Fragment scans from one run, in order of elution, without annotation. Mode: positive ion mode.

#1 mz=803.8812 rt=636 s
87.0442 (45), 99.0796 (64), 117.0922 (77), 175.1308 (45), 267.1765 (42), 371.2412 (43), 409.2663 (54), 438.2912 (70), 447.2900 (61), 467.3065 (43), 467.8047 (38), 496.3282 (52), 525.3516 (41), 525.8558 (60), 554.3742 (53), 563.3774 (48), 583.3947 (42), 679.4554 (50), 737.5070 (42), 795.5473 (115), 795.8972 (37), 796.2366 (41), 796.5458 (43), 801.2386 (232), 801.5711 (328), 801.9030 (229), 802.2308 (156), 803.8893 (999)

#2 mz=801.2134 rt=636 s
99.0797 (445), 117.0908 (541), 175.1307 (336), 186.1233 (516), 215.1478 (336), 325.2219 (344), 331.2122 (532), 389.2521 (423), 409.2757 (500), 438.2926 (696), 438.7901 (368), 447.2981 (579), 467.3123 (426), 467.8095 (374), 496.8232 (538), 525.3461 (491), 545.3737 (374), 554.8773 (434), 583.3935 (481), 621.4161 (431), 622.4282 (445), 679.4523 (445), 737.5005 (412), 795.5483 (999), 796.5574 (513), 799.5865 (328)

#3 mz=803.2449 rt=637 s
87.0435 (92), 99.0816 (156), 101.0976 (86), 117.0905 (202), 175.1311 (129), 186.1215 (113), 305.8663 (94), 313.1989 (89), 383.2614 (112), 438.2873 (107), 447.2903 (91), 467.3114 (112), 496.3311 (204), 496.8159 (93), 554.3778 (153), 563.3718 (93), 583.8976 (96), 612.4171 (124), 621.4234 (108), 641.4296 (94), 679.4548 (155), 737.4979 (118), 738.5011 (85), 795.5479 (187), 796.5570 (108), 799.9144 (91), 801.2357 (778), 801.5693 (999)

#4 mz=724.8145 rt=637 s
87.0441 (124), 157.1194 (116), 233.1676 (45), 255.1595 (50), 337.1018 (94), 399.2337 (61), 657.3705 (51), 663.4493 (97), 682.0037 (70), 685.4349 (999), 686.4456 (435), 687.4373 (75), 703.4503 (50), 705.4827 (45), 706.1475 (85), 706.4889 (44), 706.8123 (64), 707.1476 (53), 719.9496 (43), 720.6165 (73), 721.5121 (96), 721.5510 (81), 721.6013 (46), 722.4658 (50), 723.1710 (148), 724.8159 (485)

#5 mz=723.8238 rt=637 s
87.0436 (109), 215.1412 (67), 233.1755 (55), 337.1002 (65), 371.2447 (55), 403.2662 (92), 408.9917 (57), 417.2463 (91), 585.7300 (59), 663.4404 (52), 685.4338 (999), 686.4379 (358), 687.4449 (83), 706.1348 (67), 706.8195 (83), 713.5896 (81), 720.5328 (54), 720.8427 (64), 721.1683 (93), 721.4868 (167), 721.8513 (81), 723.8187 (68)

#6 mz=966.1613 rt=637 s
157.1133 (148), 200.9522 (132), 231.0609 (116), 353.2509 (124), 445.0069 (140), 494.8523 (120), 583.9008 (152), 695.4360 (120), 706.1393 (120), 736.5883 (140), 784.1968 (116), 810.5530 (120), 842.2907 (124), 913.0534 (128), 915.3050 (221), 917.2083 (140), 921.5836 (124), 942.6517 (249), 943.6215 (120), 944.1586 (132), 957.9954 (124), 961.6415 (201), 962.1876 (181), 963.1819 (269), 963.6603 (281), 963.7171 (217), 964.1782 (285), 966.1592 (999)

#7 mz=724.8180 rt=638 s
87.0441 (215), 115.0782 (60), 117.0938 (69), 229.1395 (60), 233.1775 (59), 258.1616 (58), 313.1967 (60), 338.0949 (53), 365.1340 (58), 506.3345 (59), 685.4369 (999), 686.4357 (458), 687.4312 (85), 706.1529 (79), 706.8268 (134), 721.2411 (60), 721.5064 (71), 721.8795 (65), 722.5078 (71), 722.5516 (73), 723.1578 (207), 724.8175 (879)

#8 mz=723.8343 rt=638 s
87.0438 (202), 101.0689 (113), 117.0924 (189), 175.1335 (104), 200.1206 (133), 233.1752 (96), 337.1017 (121), 342.9305 (74), 574.3874 (70), 587.5714 (76), 680.9767 (92), 685.4389 (999), 686.4398 (276), 687.4506 (79), 704.4752 (101), 704.9601 (74), 706.1484 (140), 706.4858 (127), 721.5118 (109), 721.6040 (73), 723.8312 (208)

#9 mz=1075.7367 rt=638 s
145.0625 (96), 259.1281 (79), 291.1186 (68), 338.1159 (76), 355.0786 (71), 486.8193 (74), 534.3159 (63), 559.5069 (85), 568.4152 (63), 648.5761 (63), 745.2701 (68), 748.1651 (82), 803.2038 (74), 803.5594 (71), 821.5536 (74), 843.5552 (85), 923.5112 (68), 941.5261 (87), 995.8525 (93), 1030.4279 (68), 1053.2252 (93), 1054.1832 (128), 1065.0977 (71), 1071.2101 (71), 1072.0316 (68), 1073.2518 (191), 1073.7424 (385), 1075.7233 (999)

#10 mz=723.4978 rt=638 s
81.0312 (251), 87.0449 (409), 101.0709 (118), 117.0902 (257), 175.1353 (127), 204.1314 (114), 229.1394 (135), 255.1510 (96), 315.2000 (125), 338.1176 (112), 438.2875 (96), 466.7190 (92), 505.3477 (131), 685.4356 (999), 686.4402 (470), 719.4808 (151), 720.4543 (133), 720.5060 (100), 721.4957 (170), 721.5692 (149), 721.8438 (184), 723.4897 (327)

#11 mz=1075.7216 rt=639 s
117.0875 (55), 186.1237 (60), 200.1175 (50), 203.1265 (82), 206.1521 (67), 227.0257 (55), 243.9529 (65), 287.1851 (51), 331.1922 (55), 337.1006 (111), 418.7059 (46), 445.2323 (55), 503.3242 (48), 545.1360 (53), 684.9485 (53), 695.8005 (60), 796.1011 (72), 853.8202 (101), 869.0256 (48), 915.6568 (75), 1046.7235 (53), 1052.7113 (63), 1053.2415 (75), 1053.7218 (111), 1071.2557 (50), 1073.2263 (175), 1073.7490 (251), 1075.7303 (999)

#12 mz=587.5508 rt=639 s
120.9724 (45), 146.0973 (28), 150.0649 (31), 159.0371 (29), 173.1146 (38), 242.2958 (27), 281.0727 (27), 304.6902 (46), 313.0053 (32), 327.3407 (33), 341.8784 (34), 405.0109 (36), 448.9859 (28), 452.9621 (32), 453.0123 (28), 480.9390 (36), 520.1314 (28), 524.4890 (28), 541.5775 (29), 547.0151 (32), 548.8676 (31), 575.4997 (38), 584.4323 (28), 584.8658 (40), 584.9149 (29), 585.5000 (33), 585.9113 (46), 587.5505 (999)

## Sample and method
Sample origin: Homo sapiens
Mass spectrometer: maXis
Material: feces
Data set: Danone fermentation study
Tags: fecal, fermentation, fermented foods
Repository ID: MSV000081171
